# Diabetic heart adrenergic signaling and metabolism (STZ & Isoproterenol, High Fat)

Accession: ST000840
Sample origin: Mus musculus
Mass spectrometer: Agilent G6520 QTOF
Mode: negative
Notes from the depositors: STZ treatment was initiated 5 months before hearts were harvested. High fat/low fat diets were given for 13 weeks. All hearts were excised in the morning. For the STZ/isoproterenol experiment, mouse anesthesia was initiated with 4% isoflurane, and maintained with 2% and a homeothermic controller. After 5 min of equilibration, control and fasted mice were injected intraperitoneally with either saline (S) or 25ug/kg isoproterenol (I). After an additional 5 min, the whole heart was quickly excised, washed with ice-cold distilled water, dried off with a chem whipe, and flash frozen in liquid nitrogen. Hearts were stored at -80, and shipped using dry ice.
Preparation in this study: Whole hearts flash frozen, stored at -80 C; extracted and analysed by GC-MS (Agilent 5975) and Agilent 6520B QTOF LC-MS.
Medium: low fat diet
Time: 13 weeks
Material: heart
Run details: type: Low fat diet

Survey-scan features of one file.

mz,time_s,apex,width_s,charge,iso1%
212.866,791,1.1e3,6,-,-
489.258,792,1.1e3,21,-,-
260.102,793,1.9e3,11,-,-
443.114,793,1.5e3,39,-,-
1112.949,793,8.8e2,67,-,-
366.743,794,1.5e3,71,-,-
172.995,794,9.2e2,17,-,-
248.961,795,1.1e3,61,-,-
489.251,795,1.1e3,39,-,-
192.945,795,1.0e3,54,-,-
117.011,796,1.8e3,11,-,-
362.034,796,1.2e3,11,-,-
376.760,796,8.3e2,15,-,-
116.028,797,1.6e3,8,-,-
503.255,797,1.2e3,42,-,-
210.903,797,8.9e2,70,-,-
176.034,797,8.1e2,25,-,-
864.529,798,8.4e2,8,-,-
114.918,799,1.6e3,106,-,-
334.805,799,8.7e2,10,-,-
414.750,800,8.5e2,23,-,-
230.898,802,9.3e2,17,-,-
196.913,803,1.3e3,29,-,-
496.692,803,8.4e2,13,-,-
188.893,804,1.7e3,39,-,-
433.276,804,9.8e2,67,-,-
334.810,805,8.8e2,11,-,-
461.255,805,8.6e2,26,-,-
267.059,806,1.2e3,10,-,-
112.889,807,1.1e3,21,-,-
278.834,810,1.7e3,23,-,-
212.862,811,1.2e3,27,-,-
282.234,811,1.0e3,8,-,-
470.237,811,9.2e2,56,-,-
230.900,811,8.5e2,24,-,-
134.927,814,8.3e2,40,-,-
487.264,815,1.3e3,16,-,-
352.769,815,1.1e3,5,-,-
136.927,815,8.8e2,51,-,-
818.556,816,8.2e2,14,-,-
280.222,818,1.1e3,248,-,-
790.498,819,9.8e2,33,-,-
405.142,819,9.4e2,29,-,-
260.868,820,1.0e3,12,-,-
352.766,821,1.2e3,12,-,-
529.263,823,9.4e2,22,-,-
256.225,823,9.0e2,9,-,-
374.760,824,1.1e3,9,-,-
280.830,824,8.6e2,11,-,-
204.964,825,1.2e3,10,-,-
447.257,825,8.0e2,12,-,-
333.044,826,2.4e3,10,-,-
282.238,826,1.0e3,95,-,-
196.910,826,8.2e2,18,-,-
443.117,827,1.2e3,13,-,-
278.838,828,1.5e3,11,-,-
342.809,828,1.4e3,22,-,-
260.865,828,1.2e3,8,-,-
374.756,829,1.2e3,5,-,-
307.885,832,2.6e3,7,-,-
365.843,832,1.2e3,6,-,-
283.898,832,1.1e3,6,-,-
299.872,832,8.7e2,5,-,-
301.867,832,8.5e2,6,-,-
227.934,833,3.4e3,9,-,-
209.966,833,2.8e3,7,-,-
291.911,833,2.7e3,7,-,-
229.930,833,1.4e3,8,-,-
275.936,833,1.1e3,6,-,-
379.918,833,1.0e3,4,-,-
324.991,834,4.0e3,9,-,-
245.904,834,2.1e3,9,-,-
346.971,834,2.0e3,7,-,-
134.886,834,1.7e3,23,-,-
251.974,834,1.4e3,8,-,-
380.915,834,1.3e3,8,-,-
495.978,834,1.2e3,7,-,-
309.016,834,9.4e2,7,-,-
458.022,834,8.6e2,5,-,-
267.948,835,2.1e3,8,-,-
189.977,835,1.7e3,10,-,-
473.995,835,1.2e3,7,-,-
450.890,835,1.1e3,5,-,-
136.883,835,8.0e2,13,-,-
88.034,836,4.2e3,11,-,-
509.995,836,1.7e3,8,-,-
531.976,836,9.6e2,7,-,-
569.928,836,8.3e2,7,-,-
527.968,836,8.0e2,5,-,-
71.009,837,4.4e3,10,-,-
360.985,837,3.7e3,7,-,-
525.969,837,2.6e3,8,-,-
394.934,837,2.0e3,8,-,-
547.950,837,1.6e3,7,-,-
488.013,837,1.3e3,6,-,-
563.936,837,1.3e3,4,-,-
539.982,838,3.4e3,7,1,20
323.031,838,1.7e3,8,-,-
599.918,838,1.5e3,5,-,-
991.918,838,8.3e2,121,-,-
561.967,839,2.6e3,7,-,-
524.008,839,2.5e3,7,1,24
259.920,839,1.6e3,9,-,-
545.988,839,1.6e3,7,-,-
583.943,840,1.1e3,6,-,-
784.924,840,8.5e2,6,1,51
359.027,841,8.9e2,12,-,-
184.994,842,4.0e3,16,-,-
337.047,843,4.3e3,11,-,-
591.951,843,4.3e3,9,1,25
553.996,843,4.1e3,9,1,19
613.932,843,3.5e3,10,1,18
538.021,843,2.0e3,8,-,-
629.907,843,1.7e3,10,1,31
979.605,843,1.4e3,13,-,-
798.933,843,1.3e3,10,1,39
581.972,843,9.0e2,10,-,-
1067.011,843,8.6e2,10,-,-
820.915,843,8.6e2,9,-,-
219.966,844,3.9e3,16,1,11
560.004,844,3.0e3,10,1,25
782.962,844,1.2e3,7,-,-
448.932,844,1.1e3,14,-,-
836.890,844,9.7e2,7,-,-
649.905,844,8.2e2,9,-,-
814.911,844,8.1e2,9,-,-
597.958,845,2.2e3,11,-,-
130.029,845,1.2e3,10,-,-
201.991,845,8.3e2,7,-,-
265.991,846,2.1e3,18,-,-
376.971,846,1.5e3,4,-,-
437.057,846,1.4e3,28,-,-
466.902,846,1.1e3,7,-,-
687.859,846,8.7e2,13,-,-
480.878,847,1.3e3,15,-,-
446.937,847,9.5e2,10,-,-
223.982,848,4.0e3,18,-,-
464.906,848,2.2e3,13,-,-
243.945,848,1.6e3,15,-,-
225.975,848,1.3e3,10,-,-
482.878,848,9.3e2,13,-,-
305.924,849,3.0e3,10,-,-
259.918,849,2.8e3,19,-,-
321.899,849,2.7e3,10,-,-
281.963,849,2.2e3,18,-,-
361.890,849,1.1e3,10,-,-
297.911,850,1.1e3,9,-,-
313.887,850,8.5e2,10,-,-
72.964,851,1.4e3,52,-,-
289.951,851,1.4e3,10,-,-
379.859,851,1.0e3,11,-,-
188.893,853,9.5e2,7,-,-
145.087,853,8.3e2,28,-,-
442.117,854,9.1e2,46,-,-
419.045,855,3.0e3,38,-,-
110.891,855,1.7e3,35,-,-
278.835,855,1.3e3,50,-,-
489.252,855,1.0e3,7,-,-
296.804,855,8.9e2,8,-,-
470.234,856,1.1e3,14,-,-
154.906,857,4.3e3,57,-,-
292.812,857,1.4e3,14,-,-
247.028,857,1.3e3,21,-,-
198.938,857,9.3e2,15,-,-
160.052,858,3.4e3,9,-,-
294.807,858,2.1e3,21,-,-
60.988,858,1.7e3,66,-,-
198.006,858,1.4e3,9,-,-
180.941,858,8.7e2,61,-,-
517.259,858,8.1e2,14,-,-
108.894,859,2.1e3,47,-,-
276.839,859,1.8e3,65,-,-
230.835,859,8.8e2,17,-,-
342.811,859,8.4e2,7,-,-
310.779,860,1.1e3,38,-,-
358.783,860,1.1e3,40,-,-
238.850,861,1.6e3,28,-,-
249.015,861,8.4e2,15,-,-
140.930,861,8.1e2,43,-,-
489.257,862,1.0e3,16,-,-
342.808,863,9.6e2,27,-,-
470.239,863,9.4e2,34,-,-
561.009,863,9.3e2,9,-,-
503.250,863,8.3e2,23,-,-
523.055,864,2.1e3,9,-,-
156.904,864,1.4e3,19,-,-
443.112,864,1.1e3,70,-,-
174.049,864,9.0e2,13,-,-
232.907,864,8.0e2,14,-,-
487.080,865,4.2e3,11,1,20
525.040,865,2.7e3,7,-,-
662.074,865,8.1e2,10,-,-
441.113,866,2.2e3,56,-,-
116.954,866,1.7e3,32,-,-
577.987,866,1.4e3,11,1,26
437.053,866,9.5e2,7,-,-
176.034,866,8.2e2,28,-,-
325.009,868,8.4e2,20,-,-
489.250,869,1.1e3,15,-,-
407.261,869,9.9e2,41,-,-
